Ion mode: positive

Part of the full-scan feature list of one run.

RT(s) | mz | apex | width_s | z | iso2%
872 | 291.603 | 1.6e1 | 3 | - | -
872 | 156.993 | 1.1e1 | 4 | - | -
872 | 449.239 | 2.5e1 | 4 | - | -
872 | 466.408 | 1.5e1 | 6 | - | -
872 | 610.614 | 1.2e1 | 6 | - | -
872 | 602.518 | 1.1e1 | 7 | - | -
872 | 686.051 | 1.0e1 | 5 | - | -
872 | 291.103 | 9.8e0 | 6 | - | -
873 | 537.158 | 3.5e1 | 6 | - | -
873 | 554.529 | 2.2e1 | 3 | - | -
873 | 313.901 | 1.5e1 | 6 | - | -
873 | 763.405 | 3.3e1 | 4 | - | -
873 | 467.247 | 2.9e1 | 7 | - | -
873 | 640.078 | 1.3e1 | 3 | - | -
873 | 548.485 | 1.3e1 | 3 | - | -
874 | 541.167 | 6.1e1 | 4 | - | -
874 | 965.441 | 2.3e1 | 5 | - | -
874 | 100.019 | 2.3e1 | 9 | - | -
874 | 145.959 | 2.1e1 | 6 | - | -
875 | 142.993 | 2.2e1 | 11 | - | -
875 | 101.514 | 1.5e1 | 8 | - | -
875 | 562.481 | 1.5e1 | 8 | - | -
875 | 530.429 | 1.6e1 | 4 | - | -
875 | 646.562 | 1.0e1 | 5 | - | -
875 | 338.326 | 1.0e1 | 6 | - | -
876 | 538.499 | 1.9e1 | 4 | - | -
876 | 506.433 | 1.6e1 | 5 | - | -
876 | 480.434 | 1.6e1 | 3 | - | -
876 | 101.015 | 1.4e1 | 9 | - | -
876 | 484.239 | 1.3e1 | 5 | - | -
876 | 511.195 | 1.2e1 | 7 | - | -
876 | 578.166 | 2.3e1 | 6 | - | -
876 | 284.903 | 2.3e1 | 6 | - | -
876 | 636.593 | 1.2e1 | 4 | - | -
877 | 290.598 | 3.1e1 | 7 | - | -
877 | 987.423 | 2.1e1 | 7 | - | -
877 | 620.567 | 1.5e1 | 3 | - | -
877 | 457.286 | 1.3e1 | 4 | - | -
877 | 492.420 | 2.4e1 | 13 | - | -
877 | 245.880 | 1.6e1 | 5 | - | -
877 | 524.490 | 1.5e1 | 5 | - | -
878 | 496.460 | 1.5e1 | 5 | - | -
878 | 551.507 | 1.3e1 | 3 | - | -
878 | 440.393 | 1.0e1 | 6 | - | -
878 | 143.966 | 5.7e1 | 5 | - | -
878 | 483.247 | 4.4e1 | 6 | - | -
878 | 270.588 | 2.7e1 | 8 | - | -
878 | 508.452 | 2.1e1 | 7 | - | -
878 | 532.461 | 1.8e1 | 5 | - | -
878 | 144.988 | 1.6e1 | 6 | - | -
879 | 483.237 | 3.9e1 | 12 | - | -
879 | 582.561 | 1.5e1 | 6 | - | -
879 | 668.572 | 1.1e1 | 6 | - | -
879 | 522.465 | 1.7e1 | 5 | - | -
879 | 481.444 | 1.0e1 | 5 | - | -
880 | 615.356 | 3.5e1 | 4 | - | -
880 | 639.076 | 2.8e1 | 5 | - | -
880 | 1021.380 | 1.9e1 | 3 | - | -
880 | 622.591 | 1.8e1 | 4 | - | -
880 | 482.440 | 1.7e1 | 7 | - | -
880 | 576.518 | 1.6e1 | 4 | - | -
880 | 654.284 | 1.5e1 | 5 | - | -
880 | 616.371 | 6.3e1 | 14 | - | -
880 | 529.364 | 4.6e1 | 6 | - | -
880 | 638.269 | 3.4e1 | 5 | - | -
880 | 537.168 | 3.3e1 | 4 | - | -
880 | 527.213 | 1.5e1 | 5 | - | -
881 | 271.087 | 4.7e1 | 25 | - | -
881 | 186.980 | 4.2e1 | 11 | - | -
881 | 632.566 | 2.0e1 | 4 | - | -
881 | 540.158 | 4.4e1 | 9 | - | -
881 | 548.488 | 2.0e1 | 6 | - | -
881 | 604.550 | 1.7e1 | 4 | - | -
881 | 606.556 | 1.6e1 | 4 | - | -
881 | 113.971 | 1.6e1 | 6 | - | -
881 | 608.579 | 1.6e1 | 5 | - | -
881 | 967.475 | 1.4e1 | 4 | - | -
882 | 506.228 | 5.4e1 | 13 | - | -
882 | 606.546 | 1.6e1 | 4 | - | -
882 | 646.591 | 1.4e1 | 5 | - | -
882 | 715.139 | 1.2e1 | 8 | - | -
882 | 727.447 | 2.0e1 | 4 | - | -
882 | 640.082 | 1.5e1 | 4 | - | -
882 | 381.214 | 1.4e1 | 4 | - | -
882 | 114.021 | 1.1e1 | 9 | - | -
883 | 485.261 | 1.9e1 | 8 | - | -
883 | 520.445 | 2.4e1 | 5 | - | -
883 | 524.481 | 1.5e1 | 4 | - | -
883 | 453.764 | 1.1e1 | 6 | - | -
884 | 615.372 | 3.3e1 | 4 | - | -
884 | 467.245 | 2.9e1 | 7 | - | -
884 | 965.457 | 2.7e1 | 9 | - | -
884 | 284.906 | 2.7e1 | 4 | - | -
884 | 492.433 | 2.1e1 | 5 | - | -
884 | 110.024 | 1.9e1 | 3 | - | -
884 | 540.169 | 3.5e1 | 8 | - | -
884 | 145.956 | 2.5e1 | 9 | - | -
884 | 527.192 | 2.4e1 | 4 | 1 | -
884 | 546.463 | 1.6e1 | 5 | - | -
884 | 684.123 | 1.4e1 | 3 | - | -
